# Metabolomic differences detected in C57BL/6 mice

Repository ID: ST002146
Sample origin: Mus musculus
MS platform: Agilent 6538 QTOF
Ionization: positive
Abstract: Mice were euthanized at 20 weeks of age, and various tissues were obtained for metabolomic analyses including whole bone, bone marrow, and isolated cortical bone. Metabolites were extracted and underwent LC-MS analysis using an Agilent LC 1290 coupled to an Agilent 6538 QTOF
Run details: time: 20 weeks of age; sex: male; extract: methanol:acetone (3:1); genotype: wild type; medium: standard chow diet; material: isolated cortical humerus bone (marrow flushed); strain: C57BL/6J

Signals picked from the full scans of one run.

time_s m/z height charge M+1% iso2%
674 126.961 2.7e3 - - -
676 102.088 2.0e3 - - -
677 184.883 4.4e3 - - -
678 172.856 1.5e3 - - -
678 148.105 1.2e3 - - -
680 137.102 3.5e3 - - -
681 114.088 1.5e3 - - -
681 128.948 1.5e3 - - -
681 245.095 1.2e3 - - -
683 132.075 2.0e3 - - -
684 123.962 3.6e3 - - -
687 112.046 1.6e3 - - -
687 197.910 1.4e3 - - -
688 156.887 7.6e3 - - -
691 161.101 1.7e3 - - -
691 175.915 1.5e3 - - -
692 111.943 2.3e3 - - -
692 301.134 1.4e3 - - -
693 305.148 2.0e3 - - -
695 120.968 2.6e3 - - -
695 198.121 1.2e3 - - -
695 413.254 1.1e3 - - -
696 217.097 3.6e3 - - -
696 125.984 2.1e3 - - -
696 226.152 1.2e3 - - -
698 285.276 1.9e3 - - -
699 143.995 3.1e3 - - -
702 220.875 1.3e3 - - -
702 229.080 1.1e3 - - -
703 217.103 3.5e3 - - -
704 120.964 3.0e3 - - -
704 158.959 1.9e3 - - -
706 106.062 1.2e3 - - -
707 269.129 1.2e3 - - -
708 132.075 2.1e3 - - -
708 102.088 1.9e3 - - -
710 243.936 1.2e3 - - -
711 114.914 2.2e3 - - -
712 128.948 1.2e3 - - -
714 285.271 2.1e3 - - -
714 166.128 1.9e3 - - -
718 301.134 1.5e3 - - -
719 241.877 1.5e3 - - -
721 134.891 1.3e3 - - -
722 158.959 1.2e3 - - -
722 116.928 1.1e3 - - -
723 126.965 2.2e3 - - -
725 121.086 1.9e3 - - -
725 285.276 1.5e3 - - -
726 148.110 1.6e3 - - -
726 353.263 1.5e3 - - -
726 250.174 1.2e3 - - -
727 120.964 2.6e3 - - -
727 245.095 1.4e3 - - -
729 213.886 1.8e3 - - -
729 1559.907 1.3e3 - - -
730 116.102 1.5e3 - - -
732 102.127 1.9e3 - - -
732 132.099 1.5e3 - - -
732 297.164 1.2e3 - - -
732 324.886 1.1e3 - - -
737 200.852 1.1e3 - - -
740 161.977 1.9e3 - - -
741 137.958 2.8e3 - - -
741 141.957 1.9e3 - - -
741 132.075 1.6e3 - - -
741 240.839 1.3e3 - - -
742 120.968 2.9e3 - - -
745 166.133 1.5e3 - - -
747 204.889 1.8e3 - - -
748 217.097 3.0e3 - - -
748 197.910 1.4e3 - - -
748 157.886 1.2e3 - - -
748 121.968 1.1e3 - - -
749 158.959 1.3e3 - - -
751 288.918 1.6e3 - - -
751 220.932 1.2e3 - - -
751 140.915 1.2e3 - - -
752 111.940 2.2e3 - - -
755 137.106 3.6e3 - - -
755 137.962 2.9e3 - - -
756 161.981 1.3e3 - - -
756 157.891 1.2e3 - - -
756 246.857 1.1e3 - - -
757 143.995 2.6e3 - - -
759 126.961 1.9e3 - - -
760 164.925 1.9e3 - - -
760 285.276 1.6e3 - - -
762 285.271 1.4e3 - - -
763 130.155 1.5e3 - - -
763 161.101 1.3e3 - - -
763 256.902 1.2e3 - - -
763 245.095 1.2e3 - - -
763 226.152 1.2e3 - - -
764 241.877 1.4e3 - - -
767 129.134 1.1e3 - - -
770 139.104 1.3e3 - - -
771 123.962 2.8e3 - - -
771 126.957 1.8e3 - - -
771 160.176 1.5e3 - - -
772 114.955 2.1e3 - - -
774 135.001 1.2e3 - - -
775 157.886 1.4e3 - - -
777 126.961 1.8e3 - - -
777 369.345 1.4e3 - - -
779 205.905 1.8e3 - - -
781 141.953 2.2e3 - - -
781 288.918 1.5e3 - - -
781 197.910 1.4e3 - - -
782 120.968 2.2e3 - - -
783 353.263 2.1e3 - - -
785 166.128 1.6e3 - - -
786 111.943 1.7e3 - - -
786 128.956 1.4e3 - - -
787 116.928 1.4e3 - - -
790 137.102 2.5e3 - - -
790 110.941 2.0e3 - - -
790 126.961 1.7e3 - - -
792 217.097 3.0e3 - - -
793 123.962 2.3e3 - - -
793 128.948 1.5e3 - - -
793 175.915 1.2e3 - - -
794 137.962 2.8e3 - - -
794 120.964 2.6e3 - - -
796 141.953 2.3e3 - - -
796 246.857 1.2e3 - - -
798 197.910 1.3e3 - - -
798 297.158 1.2e3 - - -
800 111.940 2.1e3 - - -
800 324.886 1.3e3 - - -
802 226.948 2.3e3 - - -
802 114.088 1.4e3 - - -
805 285.271 1.7e3 - - -
805 437.183 1.3e3 - - -
806 137.106 3.3e3 - - -
808 158.972 1.4e3 - - -
812 123.962 2.7e3 - - -
812 161.977 1.1e3 - - -
812 112.109 1.1e3 - - -
813 137.102 2.7e3 - - -
813 120.964 2.3e3 - - -
815 116.102 1.3e3 - - -
816 137.962 2.6e3 - - -
816 305.148 1.7e3 - - -
816 245.095 1.1e3 - - -
817 114.914 1.7e3 - - -
817 111.943 1.7e3 - - -
817 109.073 1.3e3 - - -
819 285.271 1.7e3 - - -
819 193.159 1.1e3 - - -
821 217.097 3.6e3 - - -
826 107.965 6.6e3 - - -
826 111.940 1.6e3 - - -
827 158.959 1.7e3 - - -
827 116.928 1.3e3 - - -
827 193.991 1.2e3 - - -
830 143.995 2.2e3 - - -
832 128.948 1.3e3 - - -
835 305.154 1.6e3 - - -
835 220.932 1.4e3 - - -
836 137.106 3.2e3 - - -
836 285.271 2.6e3 - - -
836 112.109 1.1e3 - - -
838 305.148 1.4e3 - - -
838 218.910 1.2e3 - - -
841 217.097 3.6e3 - - -
842 123.962 2.4e3 - - -
843 114.088 1.5e3 - - -
845 139.100 1.2e3 - - -
846 285.276 1.5e3 - - -
846 99.998 1.5e3 - - -
846 102.951 1.4e3 - - -
846 240.953 1.1e3 - - -
847 130.998 1.8e3 - - -
851 217.103 3.3e3 1 19 -
851 425.210 1.2e3 - - -
853 305.148 1.4e3 - - -
853 105.068 1.1e3 - - -
854 285.271 1.7e3 - - -
854 116.973 1.2e3 - - -
854 161.981 1.2e3 - - -
856 138.994 1.8e3 - - -
857 114.951 1.6e3 - - -
857 117.931 1.2e3 - - -
858 138.101 7.0e3 - - -
862 111.940 1.9e3 - - -
862 258.247 1.2e3 - - -
865 212.140 1.7e3 - - -
868 120.968 2.6e3 - - -
868 141.957 2.1e3 - - -
868 111.943 1.6e3 - - -
868 193.991 1.1e3 - - -
871 162.916 1.6e3 - - -
872 217.097 3.8e3 - - -
872 110.941 1.9e3 - - -
872 158.959 1.4e3 - - -
873 301.140 1.4e3 - - -
875 301.134 1.7e3 - - -
876 244.915 2.6e3 - - -
877 126.124 2.1e3 - - -
